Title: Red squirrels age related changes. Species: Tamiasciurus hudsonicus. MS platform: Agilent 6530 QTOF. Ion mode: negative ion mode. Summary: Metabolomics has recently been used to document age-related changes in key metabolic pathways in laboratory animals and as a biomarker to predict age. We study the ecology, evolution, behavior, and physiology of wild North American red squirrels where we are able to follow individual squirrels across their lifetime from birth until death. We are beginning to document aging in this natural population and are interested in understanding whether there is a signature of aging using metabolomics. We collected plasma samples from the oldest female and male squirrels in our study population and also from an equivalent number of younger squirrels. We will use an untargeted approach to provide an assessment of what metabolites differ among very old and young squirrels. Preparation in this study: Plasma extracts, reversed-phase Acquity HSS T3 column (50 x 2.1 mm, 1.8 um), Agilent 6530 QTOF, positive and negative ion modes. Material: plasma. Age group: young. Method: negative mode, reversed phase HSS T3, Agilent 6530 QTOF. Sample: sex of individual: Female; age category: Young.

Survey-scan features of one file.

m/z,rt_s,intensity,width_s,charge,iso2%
158.082,370,2.1e3,9,-,-
457.154,371,2.1e3,6,-,-
510.156,372,5.4e3,7,-,-
189.113,372,1.8e3,9,-,-
197.027,373,1.7e3,3,-,-
511.161,373,1.6e3,7,-,-
230.996,375,5.0e3,6,1,-
222.079,375,1.8e3,6,-,-
302.106,375,1.6e3,5,-,-
164.928,376,1.6e3,62,-,-
419.060,378,1.9e3,8,-,-
220.061,379,2.9e3,7,-,-
784.150,380,2.1e3,13,1,-
265.075,380,7.2e3,7,1,-
245.049,381,4.4e3,6,1,-
179.050,381,2.1e3,20,-,-
341.124,383,2.6e3,8,1,-
145.086,383,1.6e3,10,-,-
321.061,384,2.2e3,11,-,-
135.045,386,9.5e3,5,1,-
267.055,386,1.8e3,5,-,-
158.082,387,2.8e3,9,-,-
158.114,389,2.6e3,4,-,-
429.118,389,1.8e3,7,1,-
397.105,390,3.5e3,7,1,41
203.091,392,2.6e3,5,-,-
207.050,392,2.3e3,8,-,-
185.081,392,2.0e3,7,-,-
199.058,392,2.8e3,8,-,-
190.051,394,1.9e3,9,-,-
189.029,394,1.7e3,9,-,-
317.075,394,1.9e3,7,-,-
607.130,395,1.7e3,8,1,-
250.086,396,3.1e3,6,-,-
283.046,396,1.8e3,5,-,-
320.027,398,1.0e4,7,1,-
247.064,398,2.2e3,7,-,-
225.012,399,1.8e3,8,-,-
233.043,399,8.5e3,8,-,-
59.015,399,3.5e3,7,-,-
353.101,399,3.2e3,6,1,-
289.920,399,2.0e3,8,-,-
223.014,400,4.8e3,8,-,-
381.111,404,4.9e3,9,1,33
241.075,404,2.0e3,11,-,-
413.122,404,3.5e3,8,1,-
403.094,405,1.8e3,9,-,-
164.927,406,1.7e3,43,-,-
239.061,407,1.6e3,5,-,-
241.112,409,2.3e3,7,-,-
527.198,409,1.8e3,7,-,-
304.123,409,3.4e3,6,-,-
480.188,409,1.9e3,4,1,43
351.071,410,2.7e3,7,1,-
179.054,410,1.8e3,65,-,-
273.092,410,3.9e3,9,-,-
192.066,412,3.8e3,6,-,-
401.163,414,1.7e3,7,-,-
180.973,416,2.0e3,117,-,-
205.839,418,1.9e3,99,-,-
172.098,419,1.1e4,7,1,-
182.082,424,2.2e3,5,-,-
207.836,424,2.0e3,51,-,-
192.066,425,3.5e3,7,-,-
178.977,426,2.4e3,117,-,-
167.036,428,2.4e3,7,-,-
423.202,430,1.8e3,5,1,-
575.197,430,1.7e3,5,1,-
413.174,430,1.8e3,6,1,74
143.071,432,6.7e3,7,1,-
119.041,432,4.0e3,8,-,-
138.019,432,1.7e3,5,-,-
159.066,433,4.8e3,9,-,-
211.060,433,3.7e3,7,1,-
223.015,433,2.0e3,7,-,-
206.082,434,6.2e3,6,-,-
233.043,434,3.7e3,8,-,-
207.046,434,2.9e3,17,-,-
241.107,436,3.2e3,9,-,-
214.108,436,2.4e3,5,-,-
415.090,437,4.3e3,6,1,-
167.035,437,2.1e3,6,1,-
130.087,438,2.0e3,8,-,-
208.074,439,1.9e3,7,-,-
240.085,439,5.2e3,6,-,-
230.056,439,2.3e3,7,-,-
199.093,442,2.7e3,7,-,-
245.137,445,2.3e3,9,-,-
203.093,446,2.8e3,7,-,-
207.050,447,2.0e3,23,-,-
245.093,448,2.1e3,4,-,-
403.093,451,2.3e3,8,1,-
319.013,451,1.9e3,8,1,-
413.122,452,5.6e3,7,1,-
267.051,453,7.3e3,6,1,-
272.054,454,2.0e3,7,-,-
179.051,455,1.9e3,6,-,-
485.077,455,4.4e3,9,1,10
316.998,456,3.2e3,22,-,-
184.097,456,3.8e3,5,-,-
145.086,456,1.8e3,6,-,-
199.097,457,2.5e3,7,1,-
225.112,459,2.1e3,6,-,-
275.103,459,1.7e3,5,-,-
165.033,459,7.9e3,9,1,-
245.093,460,8.1e3,7,1,-
217.108,460,6.9e3,6,1,-
229.017,462,5.4e3,6,1,-
413.170,463,2.4e3,4,1,34
421.137,464,7.2e3,4,1,-
411.109,464,3.5e3,4,1,34
375.133,465,4.3e3,5,1,27
207.837,465,1.7e3,49,-,-
214.108,465,1.7e3,4,-,-
164.927,466,1.8e3,30,-,-
179.055,466,1.6e3,53,-,-
284.060,467,2.5e3,7,1,-
144.045,468,2.9e3,5,-,-
145.043,468,7.9e3,5,1,-
248.989,469,5.8e3,6,1,11
297.098,470,2.0e3,5,-,-
443.144,470,1.7e3,6,-,-
281.106,470,1.6e3,8,-,-
442.135,471,4.7e3,6,-,-
469.115,471,2.1e3,4,-,-
281.103,471,1.6e3,4,-,-
186.113,472,4.4e3,5,-,-
264.042,472,2.7e3,6,-,-
274.070,473,5.7e3,7,1,-
163.040,473,1.8e3,6,-,-
215.092,474,5.8e3,6,-,-
273.008,475,2.5e3,7,-,-
336.108,475,5.6e3,6,1,-
401.112,476,2.6e3,5,-,-
173.082,478,2.5e3,9,-,-
353.041,479,3.8e3,6,1,36
591.173,480,3.3e3,5,1,-
175.025,480,2.6e3,8,-,-
331.060,480,2.0e3,5,-,-
363.070,480,9.1e3,6,-,-
306.137,481,2.1e3,6,-,-
575.198,482,2.1e3,5,1,-
469.115,483,3.7e3,5,1,-
196.025,484,2.1e3,8,-,-
343.139,485,4.4e3,10,1,-
412.089,485,3.4e3,7,-,-
303.051,485,2.8e3,5,-,-
313.081,486,5.4e3,6,1,-
281.073,486,2.5e3,5,1,39
197.023,486,2.0e3,62,-,-
361.149,486,1.7e3,5,-,-
284.061,487,1.6e3,5,-,-
207.051,488,2.0e3,121,-,-
164.927,489,1.6e3,34,-,-
140.986,491,3.4e3,220,-,-
203.129,491,2.2e3,4,1,-
249.022,494,1.0e4,5,1,-
283.086,495,1.8e3,6,-,-
174.956,496,6.0e3,218,-,-
467.177,496,2.0e3,5,1,-
259.118,500,2.3e3,6,-,-
222.001,501,1.8e3,11,-,-
303.108,501,3.3e3,32,-,-
389.181,502,2.1e3,5,1,-
297.038,502,7.1e3,9,1,-
194.984,502,2.7e3,12,-,-
201.113,502,1.8e3,6,-,-
643.186,503,2.3e3,5,1,-
202.108,504,6.4e3,10,-,-
205.012,504,2.1e3,8,-,-
535.183,506,1.7e3,5,1,-
195.063,506,7.1e3,9,1,-
307.140,506,7.0e3,6,1,-
375.164,507,1.9e3,6,-,-
145.087,507,9.6e3,7,1,-
375.157,508,1.7e3,4,-,-
283.087,509,2.7e3,6,-,-
157.086,510,1.7e3,7,-,-
451.137,511,2.9e3,5,1,42
415.161,511,2.5e3,5,1,13
291.181,511,2.5e3,5,-,-
529.265,511,2.3e3,6,1,-
205.840,511,1.8e3,8,-,-
377.180,512,2.1e3,7,1,-
171.066,513,1.7e3,10,-,-
412.090,513,2.0e3,5,-,-
201.112,513,1.6e3,5,-,-
403.093,516,1.1e4,4,-,-
481.110,516,4.3e3,3,-,-
244.118,516,2.6e3,6,-,-
475.092,517,4.4e3,10,-,-
415.131,517,1.8e3,9,-,-
441.124,517,1.6e3,9,-,-
248.093,517,1.6e3,10,-,-
247.120,518,1.8e3,9,-,-
816.141,518,1.1e4,8,1,72
594.233,518,2.0e3,6,-,-
779.246,518,1.6e3,8,1,-
693.616,519,6.5e3,5,-,-
391.140,519,4.8e3,7,1,7
221.133,519,3.5e3,5,1,-
283.132,519,2.7e3,7,-,-
408.129,519,2.2e3,7,-,-
443.106,519,2.1e3,5,1,-
755.246,519,1.6e3,6,1,-
239.144,519,9.1e3,6,1,-
143.086,519,4.8e3,6,1,-
435.163,519,1.7e3,9,-,-
729.232,519,1.6e3,6,1,-
521.239,520,7.8e3,6,1,7
473.006,520,2.6e3,12,1,-
347.305,520,1.7e3,6,-,-
175.097,520,6.4e3,7,1,-
507.974,521,1.2e4,7,1,38
775.228,521,3.4e3,8,1,-
506.980,521,3.1e3,7,-,-
375.163,522,1.9e3,4,-,-
491.063,522,1.6e3,8,-,-
481.110,523,4.5e3,6,1,-
781.214,523,4.3e3,4,-,-
404.097,523,2.4e3,6,-,-
771.216,523,2.1e3,5,-,-
471.009,524,3.9e3,12,-,-
521.231,524,2.0e3,2,-,-
245.139,524,3.8e3,6,1,-
550.208,524,3.7e3,5,1,-
471.075,524,2.6e3,5,1,-
201.113,525,3.3e3,6,-,-
272.054,526,2.2e3,5,-,-
157.086,526,1.7e3,7,-,-
469.114,526,2.9e3,5,1,-
439.107,527,2.6e3,6,1,-
377.181,528,2.7e3,8,1,-
405.118,530,5.1e3,5,1,-
535.182,530,2.1e3,4,1,17
145.087,531,5.1e3,6,-,-
215.092,531,1.8e3,10,-,-
143.071,531,5.6e3,9,-,-
219.123,532,3.5e3,5,1,-
265.119,532,2.7e3,5,-,-
179.055,532,1.8e3,32,-,-
217.108,533,3.3e3,8,-,-
151.040,533,1.7e3,6,-,-
236.092,533,9.4e3,6,1,-
197.023,534,1.6e3,17,-,-
359.127,534,1.8e3,6,1,-
291.181,535,2.0e3,5,-,-
178.051,535,1.6e3,7,-,-
529.266,536,1.8e3,5,1,-
255.822,538,2.0e3,17,-,-
257.819,538,1.9e3,17,-,-
325.093,539,7.3e3,5,1,-
248.093,539,4.1e3,6,-,-
184.097,539,2.4e3,5,1,-
309.044,541,2.3e3,7,-,-
509.237,542,2.3e3,6,1,-
159.102,543,7.7e3,6,1,-
473.094,543,2.4e3,6,1,42
717.290,544,9.9e3,4,1,12
473.024,544,3.0e3,5,1,66
785.236,544,2.0e3,4,-,-
507.993,544,1.6e3,5,1,95
483.125,544,3.1e3,6,1,-
477.108,544,2.6e3,5,1,-
405.112,545,9.4e3,6,1,33
227.128,549,3.3e3,5,1,-
151.040,552,2.0e3,5,-,-
603.175,555,2.6e3,6,1,16
361.098,557,1.8e3,7,-,-
363.180,557,1.6e3,6,1,-
310.132,559,1.9e3,7,-,-
597.254,559,1.6e3,5,-,-
197.023,560,1.6e3,44,-,-
261.135,562,2.3e3,6,-,-
164.927,564,1.6e3,46,-,-
297.099,565,2.6e3,5,1,-
179.056,565,1.9e3,36,-,-
232.979,566,3.8e3,4,-,-
232.977,566,3.7e3,6,-,-
234.974,566,3.3e3,5,-,-
245.139,566,3.1e3,5,1,-
257.819,568,2.4e3,45,-,-
401.181,568,5.9e3,5,1,-
349.108,569,1.6e3,5,-,-
215.128,570,3.4e3,6,-,-
529.265,570,7.9e3,5,1,7
369.119,572,8.9e3,7,1,-
201.113,572,2.3e3,7,-,-
309.079,573,3.7e3,7,-,-
441.083,576,1.7e3,17,-,-
181.050,577,3.7e3,12,1,-
213.113,578,3.6e3,5,1,-
265.075,578,6.7e3,10,1,10
543.244,580,2.5e3,7,1,-
185.082,580,2.4e3,9,-,-
175.097,582,9.1e3,5,1,-
491.156,583,5.9e3,5,1,7
743.334,583,4.2e3,4,2,-
261.134,583,1.8e3,6,-,-
298.070,585,2.0e3,5,-,-
189.113,586,7.0e3,5,1,-
355.105,587,3.1e3,5,-,-
242.139,587,2.3e3,5,-,-
164.927,588,1.9e3,78,-,-
229.119,588,1.6e3,4,-,-
245.148,588,5.7e3,7,1,-
239.066,589,2.4e3,3,-,-
203.129,590,1.9e3,6,-,-
217.108,591,9.8e3,8,1,-
535.182,591,4.0e3,5,1,-
247.156,592,1.7e3,5,-,-
145.087,594,2.3e3,5,-,-
413.112,594,2.3e3,5,-,-
259.119,594,2.5e3,7,1,-
197.022,598,1.6e3,85,-,-
525.233,599,3.3e3,6,1,-
527.250,601,2.9e3,5,1,-
185.082,603,1.7e3,8,-,-
523.219,605,5.8e3,7,1,-
281.083,605,3.7e3,6,1,-
335.207,605,2.2e3,5,-,-
513.271,606,3.1e3,5,1,-
501.104,607,3.3e3,20,1,-
249.081,607,2.3e3,8,-,-
203.128,607,2.1e3,5,-,-
515.287,610,7.5e3,5,1,5
189.112,611,6.6e3,5,1,-
349.151,612,1.7e3,8,-,-
359.136,613,1.9e3,7,1,-
159.102,613,1.8e3,5,-,-
187.097,614,2.9e3,11,-,-
218.121,615,2.4e3,6,-,-
143.107,615,2.0e3,5,-,-
303.099,618,2.0e3,7,-,-
266.103,618,1.7e3,4,-,-
607.207,619,4.8e3,7,1,18
213.074,619,2.9e3,5,-,-
302.081,619,1.9e3,5,-,-
146.089,619,1.7e3,7,-,-
441.084,622,2.6e3,11,1,-
589.197,622,1.7e3,6,1,-
401.176,623,1.9e3,4,1,-
515.287,623,1.1e4,5,1,9
243.124,624,2.0e3,7,-,-
186.113,625,2.5e3,5,-,-
203.128,626,2.7e3,6,-,-
695.269,627,3.4e3,5,1,46
207.836,627,2.8e3,95,-,-
705.295,628,3.9e3,6,1,-
245.139,630,2.4e3,10,1,-
262.071,633,1.7e3,7,1,-
261.135,633,2.6e3,5,-,-
339.203,637,2.2e3,6,-,-
413.073,637,2.0e3,6,-,-
279.135,637,1.8e3,5,-,-
236.993,638,3.1e3,7,1,-
186.113,638,1.7e3,5,-,-
201.113,639,4.1e3,5,1,-
247.022,639,3.9e3,6,1,-
135.045,639,1.8e3,7,-,-
401.149,639,1.6e3,4,-,-
523.219,641,2.1e3,7,1,-
257.819,641,2.6e3,57,-,-
495.129,642,2.6e3,5,1,-
541.134,642,3.1e3,5,1,-
531.105,642,2.5e3,6,1,33
361.151,643,1.7e3,6,-,-
525.234,645,6.9e3,5,1,-
310.108,645,3.5e3,10,2,-
255.822,646,2.8e3,98,-,-
179.049,647,1.7e3,3,-,-
607.206,647,2.0e3,8,1,25
471.094,648,1.7e3,9,-,-
205.839,650,2.9e3,100,-,-
189.112,650,2.7e3,5,-,-
501.105,650,2.1e3,14,1,-
589.196,651,5.6e3,6,1,19
487.306,651,2.1e3,7,1,41
359.135,651,4.9e3,5,1,-
313.130,651,3.0e3,5,-,-
311.117,652,1.6e3,8,-,-
349.106,652,8.0e3,4,1,39
403.180,653,1.6e3,13,-,-
233.067,654,3.8e3,82,-,-
363.180,654,2.7e3,5,1,-
425.145,654,2.7e3,6,-,-
401.179,655,2.6e3,5,-,-
245.056,656,4.5e3,6,1,45
399.166,656,2.5e3,6,-,-
223.074,656,1.1e4,5,1,35
419.166,656,7.2e3,5,1,6
311.962,656,5.6e3,7,1,58
347.939,656,3.3e3,5,1,83
247.155,656,3.1e3,5,-,-
441.150,656,2.8e3,6,1,-
267.040,656,2.3e3,8,-,-
188.222,656,1.7e3,6,-,-
125.097,657,4.8e3,5,-,-
277.066,657,3.7e3,8,-,-
413.150,657,3.2e3,5,1,-
